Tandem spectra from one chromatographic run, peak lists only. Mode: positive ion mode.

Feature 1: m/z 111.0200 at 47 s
1. 79.015:407
2. 83.070:455
3. 87.003:772
4. 88.023:785
5. 90.006:889
6. 96.010:889
7. 97.011:496
8. 99.013:999
9. 105.021:420
10. 109.042:606

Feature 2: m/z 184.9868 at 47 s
1. 84.961:574
2. 97.971:287
3. 98.969:255
4. 125.987:367
5. 142.962:999
6. 143.998:579
7. 161.975:313
8. 162.011:590
9. 165.985:234
10. 178.984:303

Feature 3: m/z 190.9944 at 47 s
1. 84.960:119
2. 116.971:143
3. 121.973:131
4. 133.105:126
5. 148.977:190
6. 149.969:362
7. 163.955:170
8. 166.983:163
9. 167.979:999
10. 186.015:141

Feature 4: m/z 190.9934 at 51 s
1. 113.943:107
2. 119.057:125
3. 130.087:151
4. 134.031:107
5. 139.981:212
6. 149.969:112
7. 151.953:243
8. 159.964:131
9. 167.979:999
10. 168.978:151

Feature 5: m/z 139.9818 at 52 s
1. 80.945:379
2. 82.026:401
3. 84.963:214
4. 98.985:205
5. 116.967:351
6. 121.028:255
7. 121.973:461
8. 126.966:237
9. 126.970:297
10. 139.984:999

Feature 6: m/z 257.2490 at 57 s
1. 84.963:999
2. 112.121:617
3. 116.972:555
4. 194.942:752
5. 234.060:592
6. 237.213:542
7. 239.044:679
8. 239.149:579
9. 240.892:530
10. 246.120:728

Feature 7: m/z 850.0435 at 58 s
1. 227.922:180
2. 392.947:199
3. 413.001:180
4. 483.853:168
5. 674.239:186
6. 696.421:174
7. 744.849:174
8. 757.907:171
9. 807.999:999
10. 850.043:518

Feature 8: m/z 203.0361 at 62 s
1. 96.962:657
2. 97.986:602
3. 113.964:616
4. 148.022:712
5. 152.993:780
6. 153.956:588
7. 156.976:958
8. 160.976:999
9. 180.013:602
10. 197.016:643

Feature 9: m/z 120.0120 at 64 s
1. 84.954:384
2. 96.011:577
3. 97.028:999
4. 97.988:240
5. 109.039:692
6. 109.066:96
7. 112.977:307
8. 120.011:442

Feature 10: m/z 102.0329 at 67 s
1. 79.017:317
2. 84.961:144
3. 87.945:126
4. 88.024:999
5. 89.025:154
6. 90.016:112
7. 94.857:27
8. 97.027:250

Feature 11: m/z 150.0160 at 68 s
1. 118.035:303
2. 131.069:309
3. 131.974:225
4. 132.002:288
5. 132.974:282
6. 136.029:382
7. 150.013:999

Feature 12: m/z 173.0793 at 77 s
1. 84.959:805
2. 88.049:638
3. 109.025:985
4. 109.100:999
5. 128.016:805
6. 131.930:763
7. 132.003:736
8. 149.986:749
9. 150.011:805
10. 155.976:874

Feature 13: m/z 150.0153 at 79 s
1. 89.060:408
2. 110.011:408
3. 110.026:184
4. 118.005:764
5. 122.017:285
6. 132.000:510
7. 133.089:459
8. 150.013:999

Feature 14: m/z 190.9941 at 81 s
1. 121.969:127
2. 125.990:119
3. 136.948:103
4. 139.984:121
5. 149.971:123
6. 150.967:105
7. 166.981:133
8. 167.978:999
9. 168.979:172
10. 168.994:123

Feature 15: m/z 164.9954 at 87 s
1. 76.935:910
2. 84.959:730
3. 107.048:589
4. 124.093:372
5. 133.987:730
6. 141.978:602
7. 142.967:999
8. 143.996:717
9. 146.994:461

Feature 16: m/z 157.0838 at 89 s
1. 95.971:403
2. 97.066:269
3. 98.020:411
4. 116.977:260
5. 134.995:554
6. 138.988:470
7. 139.988:403
8. 140.981:336
9. 145.065:445
10. 157.085:999

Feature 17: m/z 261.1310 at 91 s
1. 123.993:461
2. 143.998:301
3. 144.991:468
4. 162.006:442
5. 203.925:301
6. 204.027:295
7. 209.942:295
8. 222.038:314
9. 239.009:301
10. 261.133:999

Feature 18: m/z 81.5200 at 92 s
1. 81.070:999

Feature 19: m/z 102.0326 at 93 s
1. 77.906:136
2. 79.018:588
3. 83.001:181
4. 88.022:999
5. 88.880:153
6. 89.028:226
7. 91.027:247
8. 97.027:658
9. 100.034:317
10. 102.032:244

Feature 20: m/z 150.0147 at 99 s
1. 84.959:999
2. 89.063:979
3. 110.009:666
4. 112.992:529
5. 122.018:881
6. 128.021:803
7. 132.004:529
8. 132.099:842
9. 132.894:764
10. 143.996:588

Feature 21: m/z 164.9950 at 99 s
1. 99.992:789
2. 113.022:683
3. 114.970:579
4. 120.076:749
5. 124.090:894
6. 125.986:880
7. 137.972:579
8. 138.033:999
9. 139.986:657
10. 143.999:749

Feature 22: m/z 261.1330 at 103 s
1. 159.889:436
2. 180.049:428
3. 203.032:518
4. 204.029:466
5. 220.033:353
6. 221.046:436
7. 236.922:390
8. 236.956:390
9. 247.138:466
10. 261.131:999

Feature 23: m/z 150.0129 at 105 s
1. 88.012:366
2. 107.956:524
3. 113.964:544
4. 128.017:346
5. 131.932:445
6. 132.006:999

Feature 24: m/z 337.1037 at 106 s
1. 131.066:447
2. 182.098:476
3. 219.019:438
4. 247.081:609
5. 291.975:590
6. 296.891:457
7. 298.857:485
8. 298.923:790
9. 314.894:419
10. 337.103:999

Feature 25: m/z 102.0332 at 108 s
1. 79.017:655
2. 82.020:37
3. 84.959:156
4. 87.986:97
5. 88.022:999
6. 88.092:49
7. 97.029:156
8. 100.030:118

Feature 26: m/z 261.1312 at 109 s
1. 101.057:322
2. 109.027:288
3. 155.966:349
4. 162.015:389
5. 203.036:342
6. 204.049:375
7. 214.931:335
8. 237.939:429
9. 240.020:335
10. 261.132:999

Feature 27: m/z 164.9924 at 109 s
1. 81.986:860
2. 84.958:999
3. 103.974:876
4. 120.050:753
5. 124.088:983
6. 138.992:815
7. 139.981:891
8. 141.978:784
9. 147.974:938
10. 162.003:968

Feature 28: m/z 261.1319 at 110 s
1. 84.963:393
2. 143.994:370
3. 162.011:448
4. 166.954:472
5. 201.016:378
6. 203.040:448
7. 204.026:472
8. 238.025:488
9. 256.938:409
10. 261.133:999

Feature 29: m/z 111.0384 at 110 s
1. 87.002:479
2. 88.023:999
3. 97.028:982
4. 99.017:915
5. 100.068:185
6. 101.009:395
7. 107.039:42
8. 111.037:562

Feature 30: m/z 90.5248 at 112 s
1. 78.908:36
2. 79.018:999
3. 87.004:295
4. 88.024:956
5. 89.022:417

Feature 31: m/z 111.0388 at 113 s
1. 91.029:917
2. 93.972:82
3. 98.018:835
4. 99.011:999
5. 100.018:426

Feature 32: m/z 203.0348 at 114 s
1. 76.066:516
2. 89.959:677
3. 97.988:612
4. 123.037:516
5. 132.983:677
6. 143.993:999
7. 145.957:569
8. 148.018:677
9. 156.973:548
10. 162.004:838

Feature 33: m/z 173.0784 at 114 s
1. 114.092:641
2. 115.953:445
3. 127.041:554
4. 131.931:597
5. 131.999:597
6. 149.941:597
7. 150.015:999
8. 154.080:478
9. 161.795:206
10. 173.076:662

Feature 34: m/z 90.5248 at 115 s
1. 88.023:999

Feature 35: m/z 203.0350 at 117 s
1. 143.999:999
2. 144.020:272
3. 144.070:256
4. 144.099:358
5. 150.989:294
6. 157.947:289
7. 160.995:283
8. 162.006:529
9. 162.999:278
10. 185.115:256

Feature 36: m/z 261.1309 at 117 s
1. 84.957:273
2. 162.011:254
3. 172.106:240
4. 184.027:236
5. 192.003:287
6. 202.009:236
7. 202.120:328
8. 203.039:268
9. 259.132:222
10. 261.132:999

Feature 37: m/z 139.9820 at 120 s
1. 79.018:212
2. 82.027:372
3. 88.118:153
4. 98.954:163
5. 116.966:209
6. 119.091:76
7. 120.975:113
8. 121.968:149
9. 131.971:166
10. 139.983:999

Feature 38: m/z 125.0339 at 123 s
1. 84.963:999
2. 98.122:79
3. 113.034:951

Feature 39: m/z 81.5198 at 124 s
1. 79.015:999

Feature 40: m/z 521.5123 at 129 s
1. 282.856:569
2. 385.988:539
3. 462.992:519
4. 465.476:529
5. 498.505:559
6. 498.993:539
7. 501.742:500
8. 507.404:480
9. 507.509:999
10. 508.489:480

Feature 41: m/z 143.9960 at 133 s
1. 84.960:999
2. 96.993:265
3. 101.025:492
4. 102.974:371
5. 112.026:250
6. 116.071:371
7. 116.966:613
8. 122.018:363
9. 133.973:371
10. 139.008:416

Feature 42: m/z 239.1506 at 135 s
1. 81.070:571
2. 133.087:999
3. 149.969:680
4. 150.996:571
5. 174.963:505
6. 177.107:692
7. 197.047:549
8. 212.997:527
9. 216.821:648
10. 233.996:505

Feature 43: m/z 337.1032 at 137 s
1. 157.969:792
2. 205.052:982
3. 235.922:861
4. 238.937:689
5. 277.053:706
6. 277.229:999
7. 280.056:637
8. 305.858:913
9. 313.147:809
10. 335.220:637

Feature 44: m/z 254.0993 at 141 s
1. 97.990:521
2. 138.129:477
3. 158.029:433
4. 170.028:362
5. 187.120:398
6. 194.942:451
7. 200.993:398
8. 213.009:548
9. 239.158:999
10. 254.096:416

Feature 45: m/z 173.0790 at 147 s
1. 89.970:423
2. 110.007:435
3. 114.032:320
4. 114.090:307
5. 131.972:288
6. 147.996:301
7. 149.945:282
8. 150.011:692
9. 162.048:282
10. 173.079:999

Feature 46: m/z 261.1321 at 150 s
1. 143.997:530
2. 144.986:307
3. 173.904:313
4. 178.994:439
5. 202.977:385
6. 216.022:397
7. 219.052:379
8. 221.054:331
9. 239.946:337
10. 261.132:999

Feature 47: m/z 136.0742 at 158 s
1. 119.001:427
2. 136.074:999

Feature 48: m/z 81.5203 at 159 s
1. 79.016:999
2. 79.274:164

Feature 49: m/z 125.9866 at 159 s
1. 84.048:545
2. 84.959:999
3. 97.031:272

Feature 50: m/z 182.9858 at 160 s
1. 97.971:539
2. 113.962:477
3. 114.968:312
4. 131.974:278
5. 141.959:999
6. 144.001:312
7. 146.068:290
8. 156.135:301
9. 159.970:851
10. 161.977:278

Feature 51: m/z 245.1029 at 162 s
1. 90.978:375
2. 132.976:416
3. 163.001:633
4. 172.111:416
5. 186.114:999
6. 187.114:500
7. 200.019:375
8. 204.017:466
9. 205.010:400
10. 221.945:416

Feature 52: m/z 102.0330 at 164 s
1. 79.018:452
2. 79.078:48
3. 79.881:40
4. 79.991:35
5. 84.959:178
6. 88.023:999
7. 88.103:80
8. 89.024:120
9. 97.028:251
10. 100.028:108

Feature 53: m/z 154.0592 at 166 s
1. 82.040:169
2. 84.961:136
3. 111.079:144
4. 113.964:225
5. 127.033:141
6. 129.068:154
7. 133.040:156
8. 141.053:141
9. 148.051:146
10. 154.059:999

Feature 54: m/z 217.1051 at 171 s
1. 115.981:150
2. 130.998:153
3. 158.920:147
4. 159.007:150
5. 174.939:163
6. 176.959:138
7. 194.939:188
8. 195.017:125
9. 199.173:200
10. 217.108:999

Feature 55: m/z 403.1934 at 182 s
1. 129.086:91
2. 159.067:100
3. 165.109:128
4. 185.115:999
5. 186.119:238
6. 219.084:89
7. 242.072:89
8. 269.288:88
9. 315.046:117
10. 344.183:93

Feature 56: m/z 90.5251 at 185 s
1. 79.017:999
2. 80.768:150
3. 81.707:170
4. 85.521:477
5. 88.021:816
6. 88.290:242
7. 90.528:418

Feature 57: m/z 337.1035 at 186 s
1. 106.062:412
2. 121.100:491
3. 170.123:491
4. 247.989:456
5. 285.183:648
6. 297.127:587
7. 321.188:430
8. 331.212:438
9. 335.307:473
10. 337.107:999

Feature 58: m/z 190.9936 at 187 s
1. 87.042:247
2. 117.050:213
3. 129.041:207
4. 130.085:311
5. 139.981:311
6. 140.167:171
7. 149.970:207
8. 157.028:186
9. 166.977:301
10. 167.976:999

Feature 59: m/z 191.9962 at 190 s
1. 87.047:262
2. 108.938:198
3. 117.099:167
4. 139.983:515
5. 144.962:184
6. 149.967:464
7. 151.948:177
8. 167.955:177
9. 167.978:999
10. 168.979:164

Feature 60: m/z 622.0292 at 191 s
1. 206.927:241
2. 227.989:224
3. 422.510:220
4. 436.436:241
5. 440.069:257
6. 486.880:236
7. 542.022:220
8. 565.996:245
9. 566.890:249
10. 622.036:999

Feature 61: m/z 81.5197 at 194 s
1. 79.017:982
2. 79.519:999

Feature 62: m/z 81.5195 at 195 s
1. 79.017:999
2. 79.058:98

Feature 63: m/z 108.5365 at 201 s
1. 87.003:966
2. 90.950:405
3. 95.010:595
4. 98.012:999
5. 106.037:636

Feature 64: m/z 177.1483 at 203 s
1. 101.095:999
2. 102.096:522
3. 117.929:287
4. 118.084:241
5. 125.986:241
6. 128.013:368
7. 136.010:247
8. 145.057:385
9. 150.011:276
10. 177.148:264

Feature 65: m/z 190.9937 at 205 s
1. 116.970:135
2. 117.054:131
3. 136.967:123
4. 139.058:145
5. 139.985:180
6. 148.093:139
7. 149.966:186
8. 164.031:125
9. 167.976:999
10. 168.025:135

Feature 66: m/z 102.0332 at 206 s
1. 75.012:79
2. 79.017:602
3. 82.022:108
4. 84.958:67
5. 87.986:91
6. 88.022:999
7. 88.088:50
8. 91.027:104
9. 93.007:45
10. 97.026:160

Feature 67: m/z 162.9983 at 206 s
1. 93.074:298
2. 97.990:196
3. 116.970:149
4. 138.985:149
5. 139.982:999
6. 140.988:298
7. 144.006:336
8. 151.025:238
9. 162.995:196

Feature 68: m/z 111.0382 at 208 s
1. 77.010:125
2. 82.009:368
3. 88.024:999
4. 97.028:361
5. 97.998:493
6. 98.028:361
7. 99.082:55
8. 100.060:284
9. 104.038:416

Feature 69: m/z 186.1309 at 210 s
1. 97.013:197
2. 98.977:228
3. 118.976:181
4. 125.854:194
5. 125.983:212
6. 141.997:184
7. 162.010:200
8. 163.115:999
9. 164.111:325
10. 186.129:840

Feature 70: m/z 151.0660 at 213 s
1. 97.990:999
2. 128.049:745
3. 133.012:666
4. 142.976:940

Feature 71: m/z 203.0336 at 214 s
1. 123.037:351
2. 134.014:343
3. 143.994:382
4. 162.008:999
5. 163.000:367
6. 176.092:367
7. 179.038:523
8. 180.019:414
9. 188.124:593
10. 197.005:702

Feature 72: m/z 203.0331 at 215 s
1. 101.054:458
2. 142.067:473
3. 143.999:654
4. 160.999:503
5. 162.007:999
6. 163.005:608
7. 163.084:458
8. 180.016:383
9. 186.139:451
10. 197.999:421

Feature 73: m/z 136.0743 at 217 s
1. 81.455:53
2. 94.062:463
3. 100.507:53
4. 126.343:53
5. 131.207:53
6. 133.061:747
7. 136.072:999

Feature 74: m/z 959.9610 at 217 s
1. 181.114:309
2. 404.442:259
3. 427.944:284
4. 624.907:335
5. 667.722:289
6. 686.762:289
7. 835.664:269
8. 838.770:254
9. 881.714:345
10. 959.960:999

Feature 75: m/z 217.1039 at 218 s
1. 97.992:239
2. 141.958:224
3. 146.993:268
4. 157.941:239
5. 158.086:239
6. 166.043:214
7. 174.994:199
8. 191.025:204
9. 211.994:209
10. 217.105:999

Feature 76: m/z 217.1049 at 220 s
1. 99.010:287
2. 133.931:202
3. 156.070:159
4. 158.078:409
5. 159.969:202
6. 172.102:191
7. 191.009:260
8. 200.959:335
9. 206.021:271
10. 217.106:999

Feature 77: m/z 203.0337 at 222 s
1. 116.973:562
2. 143.996:587
3. 159.007:612
4. 162.999:787
5. 175.117:612
6. 179.992:999
7. 180.020:662
8. 184.029:724
9. 190.081:649
10. 191.089:937

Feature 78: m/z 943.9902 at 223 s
1. 143.060:276
2. 433.053:199
3. 464.052:235
4. 746.022:256
5. 790.701:256
6. 834.053:195
7. 834.156:240
8. 847.115:227
9. 923.005:252
10. 943.995:999

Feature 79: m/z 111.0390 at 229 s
1. 79.017:451
2. 82.024:443
3. 87.004:533
4. 88.021:864
5. 94.013:571
6. 97.029:999
7. 98.018:466
8. 99.011:406
9. 101.067:83
10. 109.036:436

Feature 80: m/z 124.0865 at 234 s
1. 88.996:24
2. 124.087:999

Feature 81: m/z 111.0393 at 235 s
1. 79.015:564
2. 87.003:329
3. 88.022:999
4. 89.004:407
5. 97.030:776
6. 99.011:580
7. 100.026:285
8. 106.034:502
9. 108.041:346
10. 109.021:346

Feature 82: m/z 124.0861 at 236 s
1. 97.079:13
2. 100.035:137
3. 101.027:180
4. 101.994:111
5. 122.041:156
6. 124.086:999

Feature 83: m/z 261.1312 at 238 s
1. 84.960:204
2. 143.999:103
3. 162.009:189
4. 167.976:108
5. 204.027:103
6. 206.925:99
7. 221.046:146
8. 228.074:175
9. 245.170:101
10. 261.134:999

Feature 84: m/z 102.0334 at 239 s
1. 79.019:999
2. 84.960:212
3. 88.023:521
4. 88.083:49
5. 88.104:62
6. 97.028:464
7. 99.996:106
8. 100.032:300

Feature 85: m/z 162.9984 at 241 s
1. 89.043:250
2. 121.968:278
3. 128.093:261
4. 139.979:999
5. 140.059:641
6. 140.987:460
7. 141.065:329
8. 143.994:295
9. 145.103:267
10. 160.078:324

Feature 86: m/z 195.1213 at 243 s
1. 135.957:564
2. 136.072:999
3. 137.077:512
4. 137.107:679
5. 150.062:589
6. 154.006:756
7. 159.008:538
8. 163.039:525
9. 176.946:589
10. 177.092:730

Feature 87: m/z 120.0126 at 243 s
1. 78.995:318
2. 84.959:999
3. 88.020:336
4. 97.024:411
5. 97.992:514
6. 101.948:290
7. 102.063:308
8. 109.062:654
9. 113.960:401
10. 114.962:215

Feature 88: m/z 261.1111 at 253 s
1. 87.048:267
2. 98.985:252
3. 114.090:304
4. 132.967:247
5. 143.117:347
6. 162.966:233
7. 203.035:238
8. 203.178:233
9. 250.935:262
10. 261.112:999

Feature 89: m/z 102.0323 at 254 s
1. 79.018:283
2. 84.959:352
3. 87.980:230
4. 88.023:999
5. 91.027:279
6. 92.007:194
7. 97.025:271
8. 100.032:230

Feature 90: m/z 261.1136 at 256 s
1. 125.066:620
2. 143.999:758
3. 158.932:781
4. 177.018:746
5. 178.954:643
6. 188.919:712
7. 208.960:597
8. 220.160:999
9. 239.128:816
10. 240.026:609

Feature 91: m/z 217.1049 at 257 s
1. 95.045:217
2. 109.102:208
3. 158.091:338
4. 172.991:194
5. 176.922:190
6. 183.100:213
7. 195.971:268
8. 198.070:278
9. 202.015:213
10. 217.109:999

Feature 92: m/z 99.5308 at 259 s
1. 79.018:999
2. 88.022:573

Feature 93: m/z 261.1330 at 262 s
1. 144.003:328
2. 158.089:380
3. 162.010:380
4. 188.010:349
5. 192.157:229
6. 203.029:307
7. 220.042:203
8. 221.019:213
9. 256.868:193
10. 261.133:999

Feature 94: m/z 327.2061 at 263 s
1. 95.084:254
2. 136.075:314
3. 158.937:330
4. 213.020:249
5. 214.121:999
6. 215.121:284
7. 227.135:264
8. 258.962:350
9. 267.270:259
10. 303.841:284

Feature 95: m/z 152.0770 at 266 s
1. 89.057:999
2. 120.052:854
3. 134.095:745
4. 135.003:854
5. 138.025:872

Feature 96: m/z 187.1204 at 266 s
1. 88.954:454
2. 141.097:954
3. 144.041:477
4. 145.932:522
5. 145.957:431
6. 152.991:454
7. 155.108:484
8. 163.116:522
9. 168.171:454
10. 187.119:999

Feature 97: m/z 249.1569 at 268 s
1. 91.056:291
2. 136.073:999
3. 141.003:378
4. 144.990:315
5. 154.085:362
6. 184.026:370
7. 189.980:346
8. 203.064:338
9. 233.115:346
10. 239.063:354

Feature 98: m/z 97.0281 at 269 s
1. 87.002:999
2. 89.503:905

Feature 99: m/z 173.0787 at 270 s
1. 84.959:361
2. 87.042:697
3. 113.907:513
4. 114.091:999
5. 115.096:348
6. 135.964:335
7. 150.012:690
8. 151.938:453
9. 153.959:309
10. 173.079:394

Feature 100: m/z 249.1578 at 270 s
1. 127.041:699
2. 136.072:999
3. 137.065:685
4. 176.972:485
5. 193.120:585
6. 195.128:814
7. 206.938:828
8. 207.984:757
9. 209.115:542
10. 221.184:585

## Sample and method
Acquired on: maXis
Sample: method: C18 reversed-phase, positive mode, maXis; run type: blank
Study: Skin of the Hadza - C18-LC-MS/MS Positive Polarity
Accession: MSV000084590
